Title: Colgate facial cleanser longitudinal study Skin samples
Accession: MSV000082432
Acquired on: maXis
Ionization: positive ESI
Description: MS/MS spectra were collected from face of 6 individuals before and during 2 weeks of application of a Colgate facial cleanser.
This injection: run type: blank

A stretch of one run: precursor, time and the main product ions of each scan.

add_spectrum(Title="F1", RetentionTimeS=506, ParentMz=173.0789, peakList=[(173.081,100),(127.101,20),(116.066,27)])

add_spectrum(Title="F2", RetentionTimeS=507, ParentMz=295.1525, peakList=[(295.154,100),(293.125,30),(293.038,19),(249.146,41),(235.124,48),(233.191,17),(219.149,44)])

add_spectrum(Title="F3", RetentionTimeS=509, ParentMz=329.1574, peakList=[(329.155,100),(286.291,20),(285.321,10),(284.076,13),(283.149,8),(282.273,15),(253.147,20),(241.070,9),(235.171,10),(226.182,6),(207.123,49),(198.083,12),(180.904,10)])

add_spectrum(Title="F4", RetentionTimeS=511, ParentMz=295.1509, peakList=[(295.153,100),(293.218,15),(279.182,13),(279.111,13),(277.214,17),(268.076,11),(256.954,8),(253.182,9),(249.128,16),(237.216,5),(237.111,31),(189.091,14),(177.089,5),(154.035,11),(127.043,14),(99.045,12)])

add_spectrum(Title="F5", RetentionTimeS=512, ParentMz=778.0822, peakList=[(778.081,46),(742.546,9),(739.480,17),(737.045,18),(736.040,27),(721.669,15),(697.461,10),(695.015,10),(693.991,100),(661.474,11),(659.309,9),(656.219,10),(654.485,12),(604.397,16),(561.966,11),(541.967,16),(497.033,12),(483.372,10),(449.978,14),(437.196,12),(429.937,11),(423.271,19),(413.229,10),(399.399,12),(369.144,13),(358.958,17),(335.939,11),(297.934,31),(278.219,14),(271.113,10),(236.963,11),(234.970,14),(234.927,10),(219.151,9),(162.908,12),(101.094,11)])

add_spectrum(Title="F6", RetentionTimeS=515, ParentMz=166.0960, peakList=[(166.098,100),(124.089,27)])

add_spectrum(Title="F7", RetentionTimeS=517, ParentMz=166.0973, peakList=[(166.099,100),(125.082,33),(124.083,4),(80.947,18)])

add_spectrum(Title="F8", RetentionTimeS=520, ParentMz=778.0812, peakList=[(776.566,7),(737.043,14),(736.038,17),(725.639,10),(720.036,7),(695.003,18),(693.998,100),(673.522,7),(563.375,7),(561.972,10),(541.975,11),(498.396,8),(449.957,13),(445.135,7),(429.945,17),(389.972,7),(381.140,9),(361.239,9),(357.962,7),(341.161,7),(298.922,7),(297.927,8),(287.991,8),(273.044,8),(271.119,16),(267.148,7),(255.957,8),(255.215,7),(254.111,7),(243.951,7),(237.105,7),(233.191,8),(227.120,9),(155.000,7),(153.131,12),(117.086,7)])

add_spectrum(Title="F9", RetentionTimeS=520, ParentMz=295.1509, peakList=[(259.203,53),(237.071,65),(211.133,37),(181.086,99),(123.097,15),(123.044,100),(120.052,53),(111.002,51),(109.099,46)])

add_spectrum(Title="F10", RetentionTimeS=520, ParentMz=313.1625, peakList=[(313.165,100),(311.314,30),(311.266,20),(311.213,38),(311.172,28),(311.139,29),(295.155,28),(271.274,15),(268.267,21),(261.221,26),(257.190,21),(239.183,14),(235.205,32),(227.115,25),(195.101,29),(189.025,37),(183.059,25),(181.084,55),(170.065,30),(165.054,28),(149.059,51),(147.122,31)])

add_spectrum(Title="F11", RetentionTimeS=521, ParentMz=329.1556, peakList=[(329.159,100),(327.284,12),(327.244,12),(311.226,10),(271.148,9),(270.283,12),(269.145,6),(261.081,11),(255.119,13),(253.142,10),(253.108,11),(192.033,9),(183.067,12),(177.130,9),(137.062,10),(123.043,13)])

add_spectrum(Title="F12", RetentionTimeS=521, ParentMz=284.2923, peakList=[(282.278,100),(280.906,53),(239.205,95),(239.133,84),(209.075,60),(183.092,65),(139.110,93)])

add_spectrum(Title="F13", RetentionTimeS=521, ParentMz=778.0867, peakList=[(778.093,33),(737.473,6),(737.045,13),(736.039,39),(695.015,9),(693.992,100),(590.325,8),(561.969,13),(517.377,8),(503.121,7),(502.964,8),(469.987,8),(439.998,11),(434.380,12),(429.961,30),(397.174,6),(373.100,10),(362.166,9),(343.175,7),(323.135,7),(322.933,7),(317.935,16),(315.956,6),(306.322,6),(297.927,6),(266.247,9),(256.224,6),(237.078,7),(233.168,6),(225.943,6),(215.971,8),(195.101,9),(193.996,7),(175.131,9),(117.087,9),(98.987,10)])

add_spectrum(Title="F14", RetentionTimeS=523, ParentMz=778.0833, peakList=[(778.079,35),(762.756,7),(737.034,8),(736.037,35),(695.002,16),(693.988,100),(561.959,11),(541.958,11),(476.201,7),(459.996,8),(449.970,14),(449.948,18),(433.295,8),(430.078,8),(429.944,8),(429.131,10),(407.284,7),(347.987,7),(345.139,6),(310.176,8),(299.151,7),(297.936,7),(295.156,6),(285.006,7),(278.921,8),(273.999,7),(246.919,6),(236.955,12),(235.177,8),(221.954,8),(221.076,9),(197.119,7),(193.994,7),(184.077,7),(175.133,9),(153.988,7)])

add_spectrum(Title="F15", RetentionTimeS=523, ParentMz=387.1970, peakList=[(387.199,100),(385.366,13),(385.295,15),(385.259,15),(385.225,9),(385.185,35),(358.145,5),(341.192,23),(339.340,9),(335.217,12),(333.210,13),(308.205,10),(286.131,9),(273.108,14),(271.085,17),(255.128,10),(253.177,15),(237.112,16),(201.006,14),(195.973,6),(179.102,12),(167.054,13),(112.122,19),(95.091,16)])

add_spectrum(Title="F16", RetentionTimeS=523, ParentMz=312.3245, peakList=[(312.322,100),(271.285,23),(271.168,17),(270.290,16),(254.198,17),(251.122,17),(237.107,19),(212.171,8),(211.125,18),(183.059,10),(181.089,26),(177.095,27),(173.086,21),(169.115,15),(169.090,28),(168.029,14)])

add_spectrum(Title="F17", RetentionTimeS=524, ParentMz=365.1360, peakList=[(365.140,100),(363.210,6),(363.166,7),(341.831,9),(332.191,10),(329.187,9),(309.145,8),(292.124,6),(247.125,8),(226.140,15),(221.086,11),(167.033,11),(101.121,7)])

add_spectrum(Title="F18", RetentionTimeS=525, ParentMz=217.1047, peakList=[(217.103,100),(111.117,17)])

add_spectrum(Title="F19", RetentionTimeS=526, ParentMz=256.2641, peakList=[(256.268,100),(249.959,21),(249.917,19),(239.241,25),(215.105,35),(213.201,14),(149.143,21),(137.104,24),(126.054,24)])

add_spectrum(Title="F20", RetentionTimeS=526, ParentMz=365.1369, peakList=[(365.139,100),(363.206,11),(363.170,5),(363.147,4),(329.163,9),(327.140,6),(306.210,5),(293.128,5),(267.014,5),(250.110,7),(236.992,9),(207.127,6),(195.100,6),(149.025,8),(111.044,1)])

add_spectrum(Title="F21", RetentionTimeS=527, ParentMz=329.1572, peakList=[(329.154,100),(327.236,10),(327.123,4),(313.207,12),(307.195,4),(293.244,7),(291.123,7),(270.277,9),(267.206,9),(253.141,8),(253.101,5),(251.240,8),(195.111,12),(185.884,3),(181.043,8),(137.066,9)])

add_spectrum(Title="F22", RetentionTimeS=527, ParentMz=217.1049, peakList=[(217.104,100),(216.930,8),(216.645,5)])

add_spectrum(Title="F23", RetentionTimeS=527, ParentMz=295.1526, peakList=[(295.149,100),(293.175,52),(293.136,36),(278.208,22),(267.006,19),(249.141,21),(243.212,24),(237.106,22),(235.129,26),(226.184,21),(221.110,34),(195.091,21),(189.124,36),(189.017,22),(180.074,30),(167.101,36),(133.105,30),(131.084,32)])

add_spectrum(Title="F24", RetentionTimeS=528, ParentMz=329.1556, peakList=[(327.296,47),(327.188,62),(327.135,79),(291.190,15),(288.018,45),(281.236,41),(271.128,38),(269.270,50),(269.168,16),(255.124,100),(253.131,32),(251.172,38),(233.114,71),(213.111,54),(209.114,40),(193.090,49),(183.064,32),(111.080,75)])

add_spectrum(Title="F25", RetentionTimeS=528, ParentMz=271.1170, peakList=[(271.114,100),(269.093,19),(254.140,38),(253.179,35),(251.243,19),(209.157,22),(123.081,35),(111.086,56),(97.070,48)])

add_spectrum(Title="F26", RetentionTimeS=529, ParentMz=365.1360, peakList=[(365.131,100),(363.288,3),(363.256,3),(363.210,6),(363.176,2),(363.142,3),(362.777,4),(362.285,1),(349.299,3),(330.215,2),(326.006,2),(324.200,4),(320.877,1),(307.155,3),(305.243,3),(302.841,3),(284.293,2),(263.197,3),(221.081,3),(209.109,4),(177.085,9),(175.129,2),(164.115,4),(145.101,2),(123.038,1),(109.100,4)])

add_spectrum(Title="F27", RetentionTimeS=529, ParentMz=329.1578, peakList=[(329.161,100),(327.191,4),(291.158,11),(289.036,14),(272.153,11),(271.109,19),(255.114,11),(251.173,14),(204.115,9),(198.080,19),(197.081,24),(183.062,5),(171.020,13),(166.100,16),(165.050,14),(137.061,11)])

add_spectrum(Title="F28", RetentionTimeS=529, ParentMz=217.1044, peakList=[(199.074,86),(175.094,100)])

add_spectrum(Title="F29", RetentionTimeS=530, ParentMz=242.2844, peakList=[(236.888,57),(223.098,100),(208.120,22),(205.115,51),(201.146,82),(184.882,97),(133.974,58)])

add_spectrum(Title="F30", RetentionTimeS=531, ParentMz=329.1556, peakList=[(329.156,100),(327.353,17),(327.295,15),(327.256,24),(327.164,11),(313.153,7),(311.226,11),(310.290,13),(310.169,13),(283.143,12),(277.168,12),(271.114,18),(269.098,7),(265.136,14),(256.135,11),(255.128,7),(248.249,12),(246.125,10),(228.040,12),(215.135,17),(164.119,10),(160.141,5)])

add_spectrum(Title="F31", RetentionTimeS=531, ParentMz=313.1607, peakList=[(313.158,20),(311.252,28),(311.213,17),(311.185,23),(311.146,100),(311.033,30),(279.191,24),(271.285,24),(270.275,61),(258.193,25),(255.162,40),(254.247,25),(251.826,20),(243.239,23),(238.196,30),(233.218,35),(231.132,31),(223.105,39),(212.006,34),(181.084,49),(178.055,40),(173.118,34),(123.040,39),(109.068,15)])

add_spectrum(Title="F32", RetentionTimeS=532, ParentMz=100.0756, peakList=[(100.074,100),(89.118,3)])

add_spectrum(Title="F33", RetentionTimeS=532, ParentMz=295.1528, peakList=[(295.153,100),(293.288,20),(293.243,11),(293.192,23),(279.230,10),(277.221,25),(275.210,17),(259.202,9),(256.264,11),(239.086,10),(197.193,13),(179.111,21),(178.094,12),(171.149,18),(149.131,16),(101.058,22)])

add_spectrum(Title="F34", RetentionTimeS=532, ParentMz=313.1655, peakList=[(313.164,100),(311.312,7),(311.174,30),(311.152,22),(296.213,23),(295.221,25),(294.211,9),(289.284,41),(275.200,15),(270.273,31),(239.180,29),(221.113,22),(212.011,15),(181.081,23),(151.107,28),(150.068,30),(141.094,27),(127.068,9),(125.061,20),(111.043,29),(101.063,21)])

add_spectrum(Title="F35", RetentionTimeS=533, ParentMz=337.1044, peakList=[(337.104,100),(335.216,4),(335.183,16),(321.313,5),(303.316,2),(280.131,3),(277.170,6),(275.125,4),(266.272,4),(227.161,1),(222.113,4),(221.082,3),(191.066,4),(179.103,4),(97.107,6),(93.072,5)])

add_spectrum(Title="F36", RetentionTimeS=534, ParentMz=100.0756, peakList=[(100.113,14),(100.079,100)])

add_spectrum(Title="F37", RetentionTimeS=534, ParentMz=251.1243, peakList=[(251.127,100),(223.181,18),(123.039,23),(117.090,24)])

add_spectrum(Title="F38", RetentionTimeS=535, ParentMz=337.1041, peakList=[(337.103,100),(335.301,3),(335.249,2),(335.215,3),(335.153,3),(321.309,3),(321.273,1),(319.185,2),(317.180,1),(303.302,6),(301.168,2),(301.114,2),(294.049,3),(276.235,3),(275.154,1),(247.123,4),(227.215,2),(224.137,2),(207.127,3),(205.085,2),(177.156,3),(165.020,3),(151.100,3),(149.131,2),(111.085,4),(100.073,2),(95.086,3)])

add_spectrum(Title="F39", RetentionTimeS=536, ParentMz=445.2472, peakList=[(445.247,100),(443.329,32),(443.293,6),(442.291,12),(425.364,20),(407.239,23),(400.235,8),(384.232,5),(355.219,11),(327.079,13),(313.158,18),(307.145,18),(294.174,28),(283.159,21),(263.128,16),(237.157,23),(221.116,19),(209.080,18),(183.100,20),(181.086,25),(169.026,26),(151.074,24),(100.108,14)])

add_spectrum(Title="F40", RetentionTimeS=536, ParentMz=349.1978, peakList=[(349.195,100),(333.246,12),(293.157,7),(259.061,10),(193.086,13),(124.080,9)])
